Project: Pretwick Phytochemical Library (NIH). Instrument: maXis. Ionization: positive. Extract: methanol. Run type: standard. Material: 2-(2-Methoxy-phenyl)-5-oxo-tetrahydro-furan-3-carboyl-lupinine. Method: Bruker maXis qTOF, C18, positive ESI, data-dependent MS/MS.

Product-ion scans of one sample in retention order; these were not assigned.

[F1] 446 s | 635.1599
strong (>30%): 205.088 251.096 463.226 464.241 496.846 515.335 517.345 520.280 523.250 572.393 575.356 576.357 632.416 633.411

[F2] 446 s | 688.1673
strong (>30%): 171.075 245.158 254.149 255.144 257.175 508.331 569.377 576.290 603.391 607.434 628.376 629.416 685.425 686.415

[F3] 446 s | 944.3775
strong (>30%): 430.291 537.394
medium (5-30%): 226.955 265.184 294.970 318.166 319.159 407.196 431.294 431.355 479.412 538.393 603.127 940.631

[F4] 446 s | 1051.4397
strong (>30%): 537.393 538.397
medium (5-30%): 539.396
weak (<5%): 536.326 537.289 540.394

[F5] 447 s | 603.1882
strong (>30%): 139.123 206.129 223.140 274.145 325.208 333.141 361.222 390.193 409.260 491.275 521.392 537.398 538.398 542.354

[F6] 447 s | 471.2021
strong (>30%): 98.865 116.054 133.063 154.840 172.115 184.892 255.126 283.185 308.280 317.692 369.411 468.463 469.342 469.411

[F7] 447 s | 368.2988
strong (>30%): 181.158 184.892 210.856 240.145 250.758 324.322 363.316 363.920

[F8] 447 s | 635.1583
strong (>30%): 184.884 249.176 268.125 269.100 297.117 351.095 411.262 463.227 519.284 520.305 574.385 575.353 633.385 633.415

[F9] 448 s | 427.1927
strong (>30%): 120.044 133.171 150.068 156.987 307.174 311.286 312.304 318.175 320.846 330.258 348.828 356.103 371.150 398.225

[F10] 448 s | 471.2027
strong (>30%): 95.083 130.068 142.933 172.114 200.863 201.088 255.963 271.233 311.297 346.798 361.411 371.227 436.471 464.208

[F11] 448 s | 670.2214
strong (>30%): 115.094 121.062 163.105 193.125 220.097 270.175 311.289 336.943 361.236 419.329 421.243 537.395 605.392 656.488

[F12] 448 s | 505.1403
strong (>30%): 122.094 153.087 184.890 186.085 207.128 230.250 237.117 244.090 316.222 344.293 442.153 486.563 503.302 503.384

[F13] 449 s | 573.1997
strong (>30%): 192.062 258.156 264.131 276.155 304.164 317.256 345.324 362.202 378.243 399.314 529.282 532.313 540.361 571.367

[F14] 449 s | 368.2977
strong (>30%): 96.087 162.100 175.065 236.275 281.125 294.314 324.317 337.086 346.764 349.308 353.116
medium (5-30%): 168.917 282.873 364.117

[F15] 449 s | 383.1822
strong (>30%): 115.059 161.015 213.980 237.749 240.028 324.332
medium (5-30%): 331.797

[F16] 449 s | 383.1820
strong (>30%): 112.985 114.983 137.095 158.996 161.136 165.153 173.035 184.895 187.048 187.140 263.214 277.878 324.325 368.196

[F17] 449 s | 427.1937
strong (>30%): 125.020 128.997 184.890 185.898 192.101 205.079 298.144 307.331 311.296 353.202 357.148 378.092 425.009 425.317

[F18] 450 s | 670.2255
strong (>30%): 135.006 143.045 283.259 311.298 331.210 344.840 364.281 389.254 421.249 422.254 432.361 537.387 570.747 668.610

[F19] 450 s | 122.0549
strong (>30%): 106.061 107.069
medium (5-30%): 102.930

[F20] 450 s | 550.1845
strong (>30%): 165.066 199.118 209.057 219.182 265.067 277.173 283.162 304.152 313.168 332.223 359.182 378.228 381.273 547.371

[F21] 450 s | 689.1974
strong (>30%): 104.894 174.082 182.129 215.150 218.114 219.100 242.120 249.160 261.180 277.147 309.274 537.397 608.457 629.416

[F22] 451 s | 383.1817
strong (>30%): 121.968 135.998 139.981 142.163 152.932 157.002 173.001 199.950 213.000 270.297 362.145 369.194

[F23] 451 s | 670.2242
strong (>30%): 175.962 206.138 223.140 256.231 265.952 284.261 288.157 301.207 311.293 342.317 372.252 388.080 537.392 537.447

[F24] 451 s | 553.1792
strong (>30%): 145.104 181.094 226.946 233.080 265.035 280.163 304.147 308.183 322.158 434.290 500.335 550.627 551.351 551.641

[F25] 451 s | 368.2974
strong (>30%): 102.913 112.080 161.139 185.893 217.037 291.718 365.273

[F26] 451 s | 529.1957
strong (>30%): 109.103 132.992 133.061 140.144 162.932 169.084 170.020 179.077 184.890 226.078 226.958 283.259 439.742 526.329

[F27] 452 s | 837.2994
strong (>30%): 106.948 184.879 203.032 226.953 281.192 289.188 299.066 362.930 371.166 458.843 497.201 537.380 647.078 805.787

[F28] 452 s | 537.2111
strong (>30%): 123.110 130.001 147.038 153.094 195.114 225.049 226.957 231.000 239.098 333.805 371.158 480.651 534.327 535.328

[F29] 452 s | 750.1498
strong (>30%): 709.378 710.382 711.383
medium (5-30%): 237.165 331.151 387.214 632.418 653.322 693.343 694.342 695.351 696.354 709.697 712.378

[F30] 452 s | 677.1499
strong (>30%): 135.004 153.089 184.895 226.949 237.964 320.869 327.245 332.164 387.151 473.387 537.398 546.565 674.986 675.459
